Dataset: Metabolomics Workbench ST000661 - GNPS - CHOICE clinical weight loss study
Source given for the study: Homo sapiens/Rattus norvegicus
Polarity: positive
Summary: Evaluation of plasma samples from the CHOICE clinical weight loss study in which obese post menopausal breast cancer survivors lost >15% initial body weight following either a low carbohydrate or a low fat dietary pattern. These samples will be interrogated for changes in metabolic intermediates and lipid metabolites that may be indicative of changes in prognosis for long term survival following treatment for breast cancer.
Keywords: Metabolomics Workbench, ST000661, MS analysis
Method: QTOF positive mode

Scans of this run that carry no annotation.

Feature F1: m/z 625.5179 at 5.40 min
high [30-100%]: m/z 195.0356, 625.5164
low [0-10%]: m/z 116.9679, 134.9802, 339.2890, 431.3514

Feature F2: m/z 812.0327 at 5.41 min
high [30-100%]: m/z 618.0091
mid [10-30%]: m/z 441.9891, 812.0404
low [0-10%]: m/z 339.8843, 355.8874, 515.8999, 531.9044, 533.9086, 575.9558, 588.4672, 617.1926, 618.1882

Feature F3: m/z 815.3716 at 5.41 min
high [30-100%]: m/z 195.0363, 427.0152, 603.0297, 621.0394, 797.0604
mid [10-30%]: m/z 362.1762, 797.0930
low [0-10%]: m/z 116.9682, 134.9793, 195.0575, 217.0141, 324.9091, 340.9313, 427.0495, 458.9190, 500.9352, 603.0598, 609.2701

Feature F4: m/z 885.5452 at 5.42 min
high [30-100%]: m/z 625.5183, 885.5365
mid [10-30%]: m/z 625.5612
low [0-10%]: m/z 184.0732, 339.2978, 453.3351, 623.5220, 690.5665, 800.5212

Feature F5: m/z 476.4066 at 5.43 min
high [30-100%]: m/z 431.3506
mid [10-30%]: m/z 167.0702
low [0-10%]: m/z 165.0533, 189.0905, 195.0323, 195.0451, 207.1034, 413.3448, 431.3740, 441.3796

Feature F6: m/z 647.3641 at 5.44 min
high [30-100%]: m/z 453.3340, 647.3681
mid [10-30%]: m/z 187.0364, 201.0406, 453.3930
low [0-10%]: m/z 195.0342, 217.0177, 329.0077, 411.0265, 435.3767, 452.9689, 453.0836, 628.9804

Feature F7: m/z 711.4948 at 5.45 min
high [30-100%]: m/z 528.4742, 652.4689
mid [10-30%]: m/z 711.4942
low [0-10%]: m/z 86.0959, 146.9815, 184.0736, 488.4915, 709.2695, 709.3090

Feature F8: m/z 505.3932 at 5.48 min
high [30-100%]: m/z 59.0640, 505.3917
mid [10-30%]: m/z 167.0702
low [0-10%]: m/z 151.0739, 165.0920, 175.1060, 179.0715, 195.0315, 417.3742, 427.3583, 445.3526

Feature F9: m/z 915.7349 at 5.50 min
high [30-100%]: m/z 469.3657, 915.7433
low [0-10%]: m/z 467.8889, 721.5649

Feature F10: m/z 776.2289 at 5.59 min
high [30-100%]: m/z 355.0693, 371.0999, 776.2336
mid [10-30%]: m/z 281.0501, 341.0184, 429.0861, 445.1185, 519.1439, 741.1995
low [0-10%]: m/z 73.0464, 147.0690, 184.0694, 207.0303, 221.0831, 223.0629, 223.0844, 266.9976, 297.0801, 299.0604, 326.9695, 359.0344, 389.1117, 415.0331, 429.1210, 445.1590, 503.1013, 582.0103, 582.1005, 602.6287, 693.0388, 717.4474, 717.5004, 741.2413, 773.7906

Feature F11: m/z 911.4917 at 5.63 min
high [30-100%]: m/z 911.4970
mid [10-30%]: m/z 858.4525
low [0-10%]: m/z 219.1764, 327.2788, 343.1954, 475.1508, 479.1658, 767.4489, 822.4919, 826.5274, 851.4598, 870.4494, 909.5142

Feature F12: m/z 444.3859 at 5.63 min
high [30-100%]: m/z 427.3730, 444.3855
mid [10-30%]: m/z 166.0862, 185.1164, 203.1096, 315.2533
low [0-10%]: m/z 57.0770, 71.1019, 139.1078, 151.0760, 165.0874, 188.0843, 297.2372
